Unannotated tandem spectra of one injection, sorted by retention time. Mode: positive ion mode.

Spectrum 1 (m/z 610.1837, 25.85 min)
m/z (Th),RA
149.0449,16
167.0555,4
221.0843,28
239.0950,14
266.9990,4
281.0512,16
285.0098,31
299.0621,19
344.9765,5
355.0700,100
400.9855,11
415.0368,8
418.9946,5

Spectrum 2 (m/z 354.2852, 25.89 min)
m/z (Th),RA
103.0608,100
175.0885,75
266.9601,10
309.2959,5
337.2674,35

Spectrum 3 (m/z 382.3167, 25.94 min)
m/z (Th),RA
103.0814,100
175.0620,53
206.2271,4
284.2492,4
294.2388,3
319.2695,7
322.1941,11
324.3973,3
337.2389,36
346.3180,6
347.3989,8
364.3130,41
365.1971,11

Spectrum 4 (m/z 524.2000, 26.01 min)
m/z (Th),RA
184.0107,26
339.2516,4
446.2012,4
447.1318,53
479.2501,10
505.3420,3
506.4030,100
507.4466,4

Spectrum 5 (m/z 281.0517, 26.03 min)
m/z (Th),RA
123.0940,4
139.1764,4
149.1358,4
175.1482,5
189.1538,6
207.0669,7
221.1253,12
223.0870,10
225.2314,4
235.2683,13
239.2289,4
245.2456,18
263.2001,100
264.2746,9

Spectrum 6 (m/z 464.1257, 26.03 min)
m/z (Th),RA
97.0657,49
100.1124,97
123.0809,62
130.8924,33
161.9052,29
228.0850,32
292.3007,100
361.0281,36
400.4467,37
431.4134,36

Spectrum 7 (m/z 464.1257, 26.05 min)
m/z (Th),RA
113.0610,7
310.3372,6
334.3489,3
383.0650,8
400.6740,5
401.3894,18
404.3270,6
406.0977,8
407.3391,8
419.2596,56
429.2316,4
445.5025,20
446.4315,57
447.2720,100

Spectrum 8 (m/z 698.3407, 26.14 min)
m/z (Th),RA
329.0971,8
385.1581,3
409.0645,4
541.1569,36
597.2195,100
653.2827,78

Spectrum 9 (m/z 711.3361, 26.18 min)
m/z (Th),RA
285.7761,13
311.2549,14
526.4088,20
571.2377,12
605.4906,19
613.4696,47
622.9998,15
624.6860,20
651.6692,41
653.3740,31
665.5869,11
666.6627,20
693.5029,100
694.4591,29

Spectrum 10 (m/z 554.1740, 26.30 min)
m/z (Th),RA
100.1124,6
184.0728,3
199.1328,80
311.2949,100

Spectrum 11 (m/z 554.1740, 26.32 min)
m/z (Th),RA
199.1512,27
311.2539,100
327.2767,5
356.2489,4
456.4259,4
473.3629,7
491.4510,33
494.5598,10
496.3666,10
508.4167,9
509.4970,38
535.7589,8
536.4344,27
537.3943,16

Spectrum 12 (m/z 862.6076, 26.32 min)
m/z (Th),RA
91.0536,4
95.0851,5
110.0213,8
120.9662,38
184.0735,27
207.9981,100
219.1758,5
336.1942,6
491.2464,6
534.1781,4
655.5624,5
677.5490,8
739.0863,4
775.5257,13

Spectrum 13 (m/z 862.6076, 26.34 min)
m/z (Th),RA
207.8738,5
655.6063,5
677.5684,20
761.4630,9
764.6941,3
775.5698,16
816.6371,4
817.5461,100
844.5790,6

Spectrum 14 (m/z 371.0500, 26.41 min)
m/z (Th),RA
116.9682,15
195.0361,100
268.9502,8
310.9972,11
329.0079,11
353.0441,4
371.0551,6

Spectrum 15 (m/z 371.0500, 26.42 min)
m/z (Th),RA
111.1049,4
128.9588,13
147.0269,11
195.0100,22
241.1255,14
259.1769,44
268.2787,4
294.9573,14
311.0986,14
326.2538,6
329.0186,100
352.2750,4
353.1518,26
355.1111,75

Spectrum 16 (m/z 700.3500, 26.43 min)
m/z (Th),RA
184.0733,15
199.8748,6
312.9810,5
337.8256,6
388.3086,6
427.1421,5
457.1851,6
501.9963,5
505.3280,6
542.1630,9
543.1593,33
598.2252,23
599.2217,100
655.2863,72

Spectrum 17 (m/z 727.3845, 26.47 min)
m/z (Th),RA
369.1876,9
370.1699,10
607.6530,9
629.5634,28
653.3076,19
654.3119,100
669.3048,85
709.5353,9

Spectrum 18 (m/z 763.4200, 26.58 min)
m/z (Th),RA
111.0918,11
184.0735,100
185.0770,18
186.0781,4
191.1436,8
192.1462,5

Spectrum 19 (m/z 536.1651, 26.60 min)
m/z (Th),RA
147.0658,4
149.0450,55
167.0555,12
221.0847,13
223.0637,10
225.0431,4
239.0956,6
281.0516,80
299.0623,100
326.9656,6
341.0182,10
344.9770,23
359.0293,14
415.0372,45

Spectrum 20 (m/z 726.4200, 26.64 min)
m/z (Th),RA
154.8164,5
176.2253,5
184.0741,8
311.1455,5
369.1832,100
433.1006,5
447.1707,31
479.1469,5
543.4916,10
621.3038,6
628.5339,7
653.3345,8
667.4954,7
668.5907,6

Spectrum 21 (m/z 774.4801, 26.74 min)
m/z (Th),RA
184.0431,15
589.5366,48
631.6473,7
633.5985,18
670.4998,6
672.0101,6
676.6281,7
711.7605,7
715.1376,8
716.2576,14
728.6932,7
738.6671,13
756.4668,100
757.5792,10

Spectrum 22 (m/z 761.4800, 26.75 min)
m/z (Th),RA
151.0755,9
184.0734,100
185.0773,11
191.1432,30
207.1377,9

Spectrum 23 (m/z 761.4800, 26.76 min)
m/z (Th),RA
183.9862,17
207.0940,7
283.1268,3
410.1666,8
504.1581,3
548.3140,10
576.5699,9
604.3713,5
642.2983,5
660.3955,9
698.4000,73
716.4216,100
717.1827,3
743.5997,6

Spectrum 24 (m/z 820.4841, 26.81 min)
m/z (Th),RA
466.1819,9
627.0511,18
635.5948,100
733.5975,20
757.5475,9
760.3599,11
761.6404,11
762.8066,10
773.4854,57
784.5934,11
788.8253,14
789.5770,95
802.5391,72
803.4343,10

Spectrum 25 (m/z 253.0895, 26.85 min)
m/z (Th),RA
123.1391,3
134.9686,3
153.1170,6
168.9843,9
175.0641,3
177.0437,6
179.0494,6
193.0021,14
194.9787,70
197.1491,5
207.2253,10
210.9654,67
217.2191,20
235.1341,100

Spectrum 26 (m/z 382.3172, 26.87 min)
m/z (Th),RA
103.0600,100
175.0694,52
323.2997,4
337.3275,27
346.3107,6
364.2814,24
365.2739,9

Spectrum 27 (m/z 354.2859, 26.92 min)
m/z (Th),RA
103.0532,100
175.0858,81
267.0147,16
309.2599,5
336.1727,10
337.2231,40

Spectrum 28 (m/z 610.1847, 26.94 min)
m/z (Th),RA
149.0450,16
167.0554,3
221.0845,28
239.0952,14
266.9992,5
281.0515,15
285.0099,31
299.0621,19
344.9775,5
355.0702,100
400.9850,11
415.0371,10
418.9957,6

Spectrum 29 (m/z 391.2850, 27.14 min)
m/z (Th),RA
71.0853,13
113.0663,32
148.9616,100
166.9924,22
260.9875,24
279.0951,99
373.2580,11

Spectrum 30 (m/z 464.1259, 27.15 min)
m/z (Th),RA
97.0645,91
100.1120,95
123.0811,56
134.9727,49
148.1527,44
171.1370,81
217.8295,41
255.9290,56
275.0020,38
292.3003,57
341.7134,44
445.3710,100
446.3735,91

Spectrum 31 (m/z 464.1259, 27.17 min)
m/z (Th),RA
109.1373,5
111.0836,4
123.0932,5
334.2434,6
359.3227,4
401.2352,12
404.3882,10
419.3499,55
427.6518,4
428.5022,11
429.2498,4
445.4012,32
446.4228,71
447.1685,100

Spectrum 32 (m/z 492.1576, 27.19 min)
m/z (Th),RA
141.0668,8
289.1558,3
429.2716,4
432.3855,4
447.2829,100
474.3707,21
475.2582,6

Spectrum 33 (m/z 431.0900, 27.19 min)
m/z (Th),RA
98.9844,68
149.0450,31
151.0417,9
167.0556,6
208.9531,24
210.9504,11
311.2949,19
341.0184,12
342.0187,11
343.0160,64
359.0289,19
360.0296,19
361.0264,100
431.0877,17

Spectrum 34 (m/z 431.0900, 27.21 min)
m/z (Th),RA
208.9108,3
237.0462,3
311.2218,11
318.8892,14
320.9651,28
341.0056,17
341.9761,15
342.9841,100
413.3136,4
414.9380,14

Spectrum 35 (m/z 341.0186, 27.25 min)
m/z (Th),RA
111.0723,10
209.0538,12
267.2748,34
281.1872,74
285.2799,29
295.2730,14
297.0278,10
299.3371,18
305.2214,13
322.2361,26
323.1963,100
324.2982,16
325.0542,27
325.9024,10

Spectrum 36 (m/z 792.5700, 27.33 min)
m/z (Th),RA
95.0858,7
109.0999,9
184.0733,100
224.7506,5
292.7276,6
465.2347,18
474.0228,6
509.2004,18
581.1028,7
605.5435,8
607.5569,63
651.5372,7
667.8943,6
745.1826,6

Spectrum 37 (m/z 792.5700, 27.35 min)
m/z (Th),RA
605.6771,13
606.6602,16
607.6118,100
651.5137,3
774.5469,7
775.7740,3

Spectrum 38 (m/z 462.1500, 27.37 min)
m/z (Th),RA
399.2322,16
417.2541,9
443.2490,3
444.3598,13
445.1037,100

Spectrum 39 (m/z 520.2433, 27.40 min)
m/z (Th),RA
155.0486,6
169.1877,8
355.0894,11
373.0688,11
415.0835,100
421.3481,5
439.2896,5
457.2567,11
460.3651,6
475.3012,48
485.2220,6
501.5524,10
502.4388,29
503.2922,19

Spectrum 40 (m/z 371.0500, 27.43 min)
m/z (Th),RA
116.9684,14
195.0363,100
268.9504,8
310.9976,10
329.0083,11
353.0440,4
371.0555,6

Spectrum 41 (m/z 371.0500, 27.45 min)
m/z (Th),RA
128.9764,11
147.1417,9
194.9784,21
241.1486,17
259.1371,36
268.3329,4
268.9811,4
294.9963,11
311.0174,15
325.3740,9
329.0017,100
353.1483,31
354.3970,4
355.1134,46

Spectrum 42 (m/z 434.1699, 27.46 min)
m/z (Th),RA
98.9843,21
163.0605,10
210.9505,4
237.0793,100
346.0112,3
364.0279,4

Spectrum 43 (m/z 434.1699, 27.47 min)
m/z (Th),RA
237.0135,29
320.8645,4
322.8417,6
324.9563,4
345.9815,4
371.2425,5
385.0509,100
385.9431,3
389.2907,5
415.2264,4
416.3620,11
417.1193,28

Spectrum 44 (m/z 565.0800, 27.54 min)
m/z (Th),RA
197.1031,6
349.2971,5
371.0742,100
377.4574,5
435.3536,5
477.2738,6
504.5623,4
507.2955,16
519.5047,4
520.3057,9
529.7046,14
546.6463,16
547.4341,40
548.3400,16

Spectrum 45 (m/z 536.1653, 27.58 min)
m/z (Th),RA
147.0659,5
149.0450,59
167.0556,13
221.0846,13
223.0637,12
225.0433,3
239.0955,5
281.0516,77
299.0623,100
326.9665,6
341.0184,11
344.9768,24
359.0292,16
415.0373,46

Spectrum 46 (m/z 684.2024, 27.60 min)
m/z (Th),RA
149.0451,33
221.0844,39
225.0433,29
239.0949,17
281.0518,12
285.0099,23
299.0609,16
312.2988,8
341.0184,71
355.0703,63
359.0292,100
400.9861,12
418.9960,7
429.0897,35

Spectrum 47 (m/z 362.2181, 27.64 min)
m/z (Th),RA
99.0754,32
149.0300,22
247.0782,100
251.2289,4
265.1332,16
281.0325,4
302.9834,6
305.1227,6
307.2057,7
318.3323,3
327.2562,7
345.2305,30
346.2481,5

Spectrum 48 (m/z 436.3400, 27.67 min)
m/z (Th),RA
239.0802,4
322.9785,3
373.1820,4
387.0532,36
391.2407,100
418.2642,11
419.2044,14

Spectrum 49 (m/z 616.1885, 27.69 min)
m/z (Th),RA
335.3281,17
349.2149,14
359.0794,16
553.4196,37
556.4576,25
571.2758,19
572.5185,19
580.6122,17
581.4843,24
597.6407,35
598.5615,72
599.4983,100
606.8170,27
607.5160,25

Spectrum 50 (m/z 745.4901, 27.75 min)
m/z (Th),RA
191.0798,55
325.2125,4
410.1869,27
466.2556,4
508.3367,11
532.1545,23
588.2628,24
643.1753,6
644.3234,77
685.6185,4
700.4012,100
727.5201,10
728.5956,5
745.4987,23

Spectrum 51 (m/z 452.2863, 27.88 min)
m/z (Th),RA
389.2682,18
392.2441,6
407.2296,100
434.2093,40
435.3341,9

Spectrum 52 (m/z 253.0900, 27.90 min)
m/z (Th),RA
111.1211,5
123.0991,6
135.1722,5
151.1389,6
175.0228,6
177.0129,6
179.1092,5
193.0687,12
194.9684,69
197.1997,14
207.2331,11
211.0252,83
217.1892,15
235.2313,100

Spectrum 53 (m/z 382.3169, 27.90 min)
m/z (Th),RA
94.0342,4
103.0756,100
122.0176,5
184.0198,4
212.9626,5
222.1495,6
264.2238,4
382.3118,12

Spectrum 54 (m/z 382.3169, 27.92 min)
m/z (Th),RA
103.0523,100
175.0629,44
322.3354,7
323.2609,4
324.2634,3
326.2286,3
336.3646,4
337.2148,26
346.2964,4
347.3062,4
364.2955,31

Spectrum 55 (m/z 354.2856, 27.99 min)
m/z (Th),RA
103.0704,100
175.0895,73
267.0065,15
309.2568,5
337.2658,38

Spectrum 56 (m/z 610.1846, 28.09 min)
m/z (Th),RA
149.0450,33
167.0555,7
221.0843,46
225.0433,7
239.0948,25
266.9991,15
281.0514,26
285.0099,82
299.0620,35
311.2947,100
344.9767,13
355.0701,73
400.9850,21
418.9957,14

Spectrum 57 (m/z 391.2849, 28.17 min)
m/z (Th),RA
113.0790,30
148.9410,91
166.9494,20
261.0769,26
279.1051,100
373.2961,6

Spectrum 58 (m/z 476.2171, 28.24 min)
m/z (Th),RA
327.0267,33
341.0683,16
371.1332,89
378.3095,19
395.2027,26
413.2736,44
416.3891,43
418.3325,15
420.3426,17
431.1490,69
440.3833,16
457.8864,29
458.4926,82
459.3603,100

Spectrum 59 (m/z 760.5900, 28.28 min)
m/z (Th),RA
184.0079,100
281.0621,29
282.0932,12
283.0193,21
429.1984,12
430.2484,8
431.1089,13
503.2007,11
504.1478,14
505.1227,25
575.6587,58
715.5948,8
742.5232,16
743.6902,9

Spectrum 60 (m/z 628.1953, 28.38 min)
m/z (Th),RA
206.9925,9
223.0250,39
241.0542,7
269.1796,7
297.1677,5
341.3251,69
342.3189,18
355.1018,22
371.0899,100
389.0638,8
445.1142,41
593.0914,37
609.8400,6
610.9572,23

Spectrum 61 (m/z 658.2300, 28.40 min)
m/z (Th),RA
206.9523,8
222.9970,26
223.9938,10
224.9754,14
355.0446,23
356.0552,14
357.0501,37
371.0978,58
372.0944,40
373.0482,100
445.0928,14
446.1325,13
447.1157,50
595.1316,34

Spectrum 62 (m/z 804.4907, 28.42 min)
m/z (Th),RA
184.1183,5
605.6208,29
619.6567,100
717.4839,7
736.5515,4
745.6525,16
747.3988,5
754.6184,5
757.4972,8
768.4705,3
772.4457,4
773.5381,33
786.5923,27
787.5518,7

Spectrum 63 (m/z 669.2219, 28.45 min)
m/z (Th),RA
353.3612,23
369.2400,21
385.7510,32
484.5011,79
557.3719,19
571.6707,100
587.5645,30
606.5107,35
609.6754,18
610.9697,39
613.3168,86
624.7457,28
651.0068,28
651.6142,50

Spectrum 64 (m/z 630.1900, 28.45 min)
m/z (Th),RA
223.0414,43
223.9584,14
225.0558,23
356.1962,13
357.0001,16
371.1247,51
372.0618,51
373.0406,100
445.1165,19
446.1822,11
447.0739,38
595.0256,70
612.1219,14
613.1736,25

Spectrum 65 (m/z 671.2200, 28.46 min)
m/z (Th),RA
195.0860,23
321.2122,17
349.3439,16
415.1031,23
515.4349,15
573.5326,100
595.3188,22
608.7740,18
611.3821,35
614.3291,22
625.5011,15
626.6349,30
653.4836,63
654.3756,36

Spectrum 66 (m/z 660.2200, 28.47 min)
m/z (Th),RA
223.0049,18
224.9823,23
357.0495,36
358.0112,20
359.0333,22
371.0937,17
372.1073,27
373.0378,100
374.0518,48
375.0745,73
447.1170,29
448.1241,16
449.1520,41
597.1662,43

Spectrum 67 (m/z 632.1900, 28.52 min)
m/z (Th),RA
223.0921,15
225.0585,28
358.0549,21
371.2108,17
372.1407,20
373.0859,88
374.0840,26
375.1651,49
447.2412,32
448.1990,12
449.1287,24
597.1729,100
614.2218,24
615.1556,26

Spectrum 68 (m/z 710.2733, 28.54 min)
m/z (Th),RA
355.1382,36
371.1004,91
445.1674,44
525.4691,50
526.9518,29
593.1075,35
637.3341,23
647.6848,43
652.3740,51
664.4910,30
665.5990,100
675.4927,25
691.8743,47
692.7397,45

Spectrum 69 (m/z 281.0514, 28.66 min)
m/z (Th),RA
137.0108,5
206.9878,5
211.1631,4
217.2603,4
219.1593,5
221.2028,29
223.0301,14
235.2361,20
239.1821,14
240.0136,4
245.1491,28
253.2702,4
263.2467,100
264.1619,7

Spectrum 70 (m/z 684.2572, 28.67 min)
m/z (Th),RA
149.0450,31
221.0845,34
223.0637,7
225.0428,29
239.0948,21
281.0512,14
285.0103,22
299.0620,15
341.0184,72
355.0699,67
359.0291,100
400.9855,12
418.9984,8
429.0897,34

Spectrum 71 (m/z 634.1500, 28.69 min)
m/z (Th),RA
632.8349,1
632.8732,1
632.9313,1
633.1506,98
634.0446,1
634.1523,100
634.3769,1
634.4205,1

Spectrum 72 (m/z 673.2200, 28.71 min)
m/z (Th),RA
255.1369,20
381.3062,21
484.5414,41
499.4542,26
578.1658,33
596.2021,29
610.6932,21
611.3569,25
613.2617,36
615.4628,30
628.7097,34
637.3300,43
655.6392,93
656.7919,100

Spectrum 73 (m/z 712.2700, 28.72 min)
m/z (Th),RA
456.4211,15
590.9094,14
613.5309,30
614.5142,34
625.3318,17
649.4647,24
651.9789,26
654.5522,17
656.3993,14
667.3947,19
668.3507,22
693.8444,18
694.5350,100
695.4740,21

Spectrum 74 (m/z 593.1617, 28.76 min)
m/z (Th),RA
195.0258,11
313.2812,10
355.0062,50
387.2753,10
399.2376,15
458.7810,19
479.3553,10
489.2343,12
519.4170,14
533.4377,16
548.4342,19
575.1852,100
576.2990,15
585.0793,12

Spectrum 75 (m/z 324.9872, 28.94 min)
m/z (Th),RA
137.1526,6
195.1109,7
205.0832,8
264.2885,8
265.0778,17
267.1987,7
279.1379,19
280.0983,9
283.0667,7
289.2552,24
293.3080,10
306.2787,20
307.1970,100
307.9880,6

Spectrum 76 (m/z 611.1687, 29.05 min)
m/z (Th),RA
149.0450,23
221.0843,37
222.0847,15
239.0950,18
281.0519,16
282.0518,11
285.0101,37
286.0099,25
299.0622,18
300.0614,12
355.0700,70
356.0709,100
401.9867,17
416.0372,11

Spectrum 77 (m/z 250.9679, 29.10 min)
m/z (Th),RA
117.1117,14
121.0515,9
123.1052,16
135.0956,7
149.0595,6
175.0309,34
191.0953,10
193.1563,8
195.1417,8
209.0919,11
215.1730,16
223.1624,9
233.1978,100
233.9328,14

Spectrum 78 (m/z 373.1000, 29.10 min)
m/z (Th),RA
116.9679,7
149.0450,3
197.0399,5
268.9963,13
270.9734,3
283.0486,7
283.2639,13
285.0101,19
286.0105,12
287.0069,100
301.0580,6
357.0682,15

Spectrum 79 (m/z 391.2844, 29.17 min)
m/z (Th),RA
113.0887,48
141.1429,7
148.9752,99
166.9696,19
233.1008,16
251.1934,5
261.0016,48
279.0912,100
289.1316,6
307.0926,4
373.3063,7

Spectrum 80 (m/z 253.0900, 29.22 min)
m/z (Th),RA
59.0718,44
123.0621,7
169.0268,6
175.0596,6
177.2079,5
179.1519,8
192.9476,19
194.9895,73
196.0371,6
197.0826,12
207.2374,13
210.9590,94
217.1425,29
235.1249,100

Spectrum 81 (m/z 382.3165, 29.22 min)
m/z (Th),RA
91.9112,3
103.0756,100
104.9899,4
106.9488,3
110.0464,3
119.0700,4
282.2385,3
323.2287,6
364.3146,4

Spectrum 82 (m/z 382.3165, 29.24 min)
m/z (Th),RA
103.0485,100
175.0552,46
211.1188,4
322.3001,5
323.2708,8
324.1803,4
337.1802,17
346.2572,4
364.2959,30
365.2787,14

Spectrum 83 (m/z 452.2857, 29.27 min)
m/z (Th),RA
123.0820,3
137.0546,3
150.9483,7
279.1546,4
375.6929,4
389.2590,21
392.2758,13
394.4153,10
406.3805,7
407.2110,100
408.1417,5
416.4767,4
434.2086,59
435.3926,14

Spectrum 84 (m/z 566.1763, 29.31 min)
m/z (Th),RA
223.0768,16
281.1410,40
297.1441,37
299.0566,28
372.0740,11
461.1390,15
503.3506,19
508.4080,8
519.5781,7
520.5764,21
521.2067,100
547.6387,14
548.4590,25
549.5123,7

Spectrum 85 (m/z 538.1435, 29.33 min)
m/z (Th),RA
281.1007,8
282.0183,4
283.0501,11
493.5362,6
505.1895,30
521.0525,100

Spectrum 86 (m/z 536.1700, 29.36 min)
m/z (Th),RA
147.0658,4
149.0450,47
167.0555,9
221.0848,11
223.0635,10
239.0947,6
281.0515,79
299.0621,100
326.9652,4
341.0182,10
344.9766,13
359.0287,15
415.0371,58
503.1078,10

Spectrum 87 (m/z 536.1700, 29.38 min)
m/z (Th),RA
281.0271,22
503.1208,35
519.1313,100

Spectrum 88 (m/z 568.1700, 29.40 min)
m/z (Th),RA
283.0810,19
299.1139,25
438.2794,9
463.2708,17
481.2312,15
505.4289,52
507.6058,10
508.3531,10
510.4258,12
522.9363,100
523.5962,46
550.3895,54
551.4355,20
559.6079,16

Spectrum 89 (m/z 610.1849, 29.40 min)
m/z (Th),RA
149.0450,16
167.0554,4
221.0845,28
239.0951,15
266.9991,5
281.0514,16
285.0099,30
299.0621,18
344.9767,5
355.0702,100
400.9854,11
415.0369,10
418.9955,6

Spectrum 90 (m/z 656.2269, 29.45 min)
m/z (Th),RA
206.9629,8
223.0070,24
297.0621,5
355.0179,34
371.0745,100
389.0653,4
445.0890,41
593.1396,20

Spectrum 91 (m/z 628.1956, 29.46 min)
m/z (Th),RA
223.0267,15
269.1591,7
341.3097,100
342.3586,24
355.0486,10
371.0560,54
415.2214,4
445.1272,13
505.0033,4
547.4601,4
565.4982,11
593.0320,18
610.5140,17
611.4763,7

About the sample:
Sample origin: Mus musculus
Acquired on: LTQ Orbitrap Velos
Run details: method: lipidomics LC-MS/MS positive mode, LTQ Orbitrap Velos; material: lung; time: 4 days
Study: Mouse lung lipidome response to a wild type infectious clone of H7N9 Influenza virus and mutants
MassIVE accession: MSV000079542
